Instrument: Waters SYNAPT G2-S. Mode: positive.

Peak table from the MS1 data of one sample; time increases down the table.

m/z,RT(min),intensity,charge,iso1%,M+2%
197.912,9.58,2.4e2,-,-,-
213.885,9.58,2.3e2,-,-,-
90.500,9.58,2.3e2,-,-,-
313.904,9.58,2.1e2,-,-,-
255.119,9.58,2.0e2,-,-,-
234.984,9.58,1.4e2,-,-,-
181.926,9.60,3.2e2,-,-,-
135.110,9.60,3.1e2,-,-,-
261.145,9.60,2.4e2,-,-,-
128.055,9.60,2.0e2,-,-,-
144.075,9.60,1.6e2,-,-,-
174.121,9.60,1.3e2,-,-,-
126.967,9.64,4.2e2,-,-,-
185.111,9.64,3.9e2,-,-,-
453.193,9.64,3.5e2,-,-,-
279.156,9.64,3.1e2,-,-,-
172.972,9.64,2.1e2,-,-,-
215.102,9.64,1.9e2,-,-,-
174.145,9.64,1.8e2,-,-,-
505.343,9.66,3.3e2,-,-,-
299.126,9.66,2.9e2,-,-,-
163.034,9.66,2.3e2,-,-,-
281.097,9.66,2.3e2,-,-,-
207.171,9.66,2.2e2,-,-,-
158.956,9.66,2.1e2,-,-,-
237.107,9.66,1.9e2,-,-,-
219.050,9.66,1.8e2,-,-,-
155.064,9.68,3.2e2,-,-,-
191.102,9.68,3.0e2,-,-,-
159.074,9.68,1.3e2,-,-,-
193.155,9.70,5.1e2,-,-,-
228.192,9.70,5.0e2,-,-,-
146.975,9.70,3.1e2,-,-,-
500.393,9.70,2.6e2,-,-,-
92.959,9.70,2.4e2,-,-,-
483.366,9.70,1.8e2,-,-,-
365.211,9.70,1.7e2,-,-,-
335.130,9.70,1.6e2,-,-,-
137.957,9.72,4.7e2,-,-,-
507.269,9.72,3.2e2,-,-,-
179.102,9.72,2.7e2,-,-,-
172.127,9.72,2.5e2,-,-,-
236.165,9.75,4.8e2,-,-,-
429.249,9.75,4.0e2,-,-,-
119.043,9.75,3.2e2,-,-,-
211.126,9.75,2.9e2,-,-,-
277.142,9.75,2.5e2,-,-,-
81.063,9.75,1.9e2,-,-,-
245.879,9.75,1.9e2,-,-,-
88.995,9.75,1.9e2,-,-,-
575.300,9.75,1.9e2,-,-,-
189.122,9.75,1.9e2,-,-,-
223.165,9.75,1.4e2,-,-,-
483.165,9.77,3.0e2,-,-,-
175.071,9.77,2.2e2,-,-,-
261.149,9.77,2.1e2,-,-,-
163.142,9.77,2.0e2,-,-,-
290.856,9.77,1.5e2,-,-,-
203.102,9.78,4.3e2,-,-,-
315.179,9.78,3.5e2,-,-,-
317.049,9.78,2.7e2,-,-,-
216.125,9.78,2.4e2,-,-,-
218.152,9.80,3.7e2,-,-,-
119.079,9.80,2.8e2,-,-,-
253.140,9.80,2.8e2,-,-,-
145.029,9.80,2.3e2,-,-,-
141.929,9.80,1.9e2,-,-,-
131.924,9.80,1.8e2,-,-,-
114.084,9.80,1.4e2,-,-,-
163.106,9.81,3.5e2,-,-,-
251.125,9.81,2.0e2,-,-,-
171.114,9.81,2.0e2,-,-,-
142.956,9.81,2.0e2,-,-,-
137.090,9.81,1.7e2,-,-,-
126.964,9.86,5.2e2,-,-,-
297.219,9.86,4.3e2,-,-,-
343.190,9.86,3.8e2,-,-,-
107.079,9.86,3.0e2,-,-,-
237.143,9.89,5.2e2,-,-,-
219.134,9.89,3.2e2,-,-,-
138.965,9.89,2.3e2,-,-,-
97.954,9.89,2.1e2,-,-,-
109.094,9.90,3.8e2,-,-,-
231.171,9.90,3.7e2,-,-,-
239.162,9.90,3.3e2,-,-,-
283.172,9.90,2.6e2,-,-,-
285.298,9.90,2.4e2,-,-,-
91.047,9.90,2.3e2,-,-,-
95.078,9.90,2.3e2,-,-,-
199.092,9.90,1.9e2,-,-,-
118.079,9.90,1.7e2,-,-,-
397.167,9.92,5.2e2,-,-,-
137.958,9.92,5.2e2,-,-,-
173.091,9.92,3.0e2,-,-,-
101.052,9.92,2.9e2,-,-,-
147.110,9.92,2.7e2,-,-,-
229.120,9.92,2.5e2,-,-,-
116.970,9.92,2.2e2,-,-,-
172.128,9.92,2.1e2,-,-,-
209.111,9.94,4.8e2,-,-,-
102.084,9.94,4.8e2,-,-,-
192.143,9.94,3.6e2,-,-,-
295.194,9.94,2.7e2,-,-,-
225.108,9.94,2.2e2,-,-,-
173.127,9.94,2.1e2,-,-,-
114.960,9.94,1.6e2,-,-,-
182.186,9.97,4.3e2,-,-,-
213.885,9.97,3.2e2,-,-,-
124.949,9.97,3.1e2,-,-,-
275.162,9.97,3.1e2,-,-,-
263.162,9.97,3.0e2,-,-,-
271.190,9.97,2.7e2,-,-,-
207.133,9.99,3.0e2,-,-,-
291.193,9.99,2.3e2,-,-,-
97.984,9.99,2.2e2,-,-,-
181.929,9.99,1.4e2,-,-,-
657.330,10.01,4.3e2,-,-,-
249.144,10.01,3.7e2,-,-,-
174.143,10.01,3.0e2,-,-,-
179.102,10.01,2.7e2,-,-,-
156.885,10.01,2.7e2,-,-,-
175.143,10.01,1.9e2,-,-,-
495.212,10.01,1.8e2,-,-,-
413.143,10.02,3.2e2,-,-,-
409.226,10.02,2.5e2,-,-,-
309.185,10.02,2.0e2,-,-,-
627.233,10.07,5.1e2,-,-,-
271.150,10.07,3.9e2,-,-,-
287.160,10.07,3.1e2,-,-,-
197.912,10.07,2.6e2,-,-,-
619.324,10.07,1.6e2,-,-,-
189.108,10.07,1.5e2,-,-,-
297.168,10.10,4.9e2,-,-,-
291.156,10.10,4.4e2,-,-,-
264.080,10.10,3.6e2,-,-,-
179.060,10.10,3.3e2,-,-,-
127.973,10.10,3.2e2,-,-,-
167.980,10.10,2.1e2,-,-,-
307.131,10.10,1.5e2,-,-,-
174.123,10.10,1.4e2,-,-,-
135.985,10.10,1.1e2,-,-,-
213.106,10.14,3.4e2,-,-,-
143.975,10.14,2.6e2,-,-,-
228.229,10.14,2.2e2,-,-,-
149.077,10.14,2.0e2,-,-,-
83.078,10.17,1.8e2,-,-,-
142.985,10.17,1.8e2,-,-,-
77.031,10.17,1.7e2,-,-,-
263.164,10.17,1.5e2,-,-,-
343.211,10.19,3.3e2,-,-,-
230.887,10.19,3.3e2,-,-,-
181.102,10.19,3.0e2,-,-,-
307.189,10.19,2.9e2,-,-,-
131.079,10.19,2.7e2,-,-,-
116.968,10.19,1.7e2,-,-,-
437.272,10.22,3.9e2,-,-,-
453.219,10.22,2.7e2,-,-,-
275.160,10.22,2.5e2,-,-,-
317.050,10.22,2.4e2,-,-,-
217.118,10.22,2.1e2,-,-,-
358.176,10.22,2.0e2,-,-,-
147.073,10.22,1.9e2,-,-,-
265.140,10.22,1.8e2,-,-,-
93.967,10.22,1.7e2,-,-,-
413.147,10.24,4.8e2,1,37,-
140.063,10.24,2.9e2,-,-,-
323.185,10.24,2.8e2,-,-,-
187.107,10.24,2.6e2,-,-,-
96.965,10.24,2.1e2,-,-,-
199.143,10.27,2.9e2,-,-,-
171.146,10.27,2.5e2,-,-,-
308.209,10.27,2.1e2,-,-,-
97.984,10.27,2.1e2,-,-,-
155.064,10.27,2.1e2,-,-,-
234.219,10.27,1.7e2,-,-,-
239.888,10.27,1.6e2,-,-,-
115.973,10.30,2.8e2,-,-,-
352.196,10.30,2.4e2,-,-,-
158.090,10.30,2.3e2,-,-,-
354.196,10.30,2.2e2,-,-,-
163.107,10.30,1.5e2,-,-,-
151.106,10.30,1.5e2,-,-,-
199.091,10.33,3.4e2,-,-,-
111.961,10.33,2.9e2,-,-,-
449.162,10.33,2.5e2,-,-,-
175.108,10.33,2.4e2,-,-,-
383.242,10.33,2.2e2,-,-,-
556.450,10.33,1.6e2,-,-,-
242.883,10.36,2.4e2,-,-,-
231.134,10.36,2.1e2,-,-,-
311.165,10.36,1.6e2,-,-,-
295.190,10.39,4.7e2,-,-,-
145.095,10.39,2.9e2,-,-,-
217.120,10.39,2.1e2,-,-,-
173.091,10.39,2.0e2,-,-,-
177.123,10.41,5.0e2,-,-,-
419.179,10.41,4.2e2,-,-,-
764.379,10.41,3.4e2,-,-,-
223.165,10.41,2.9e2,-,-,-
265.177,10.45,3.8e2,-,-,-
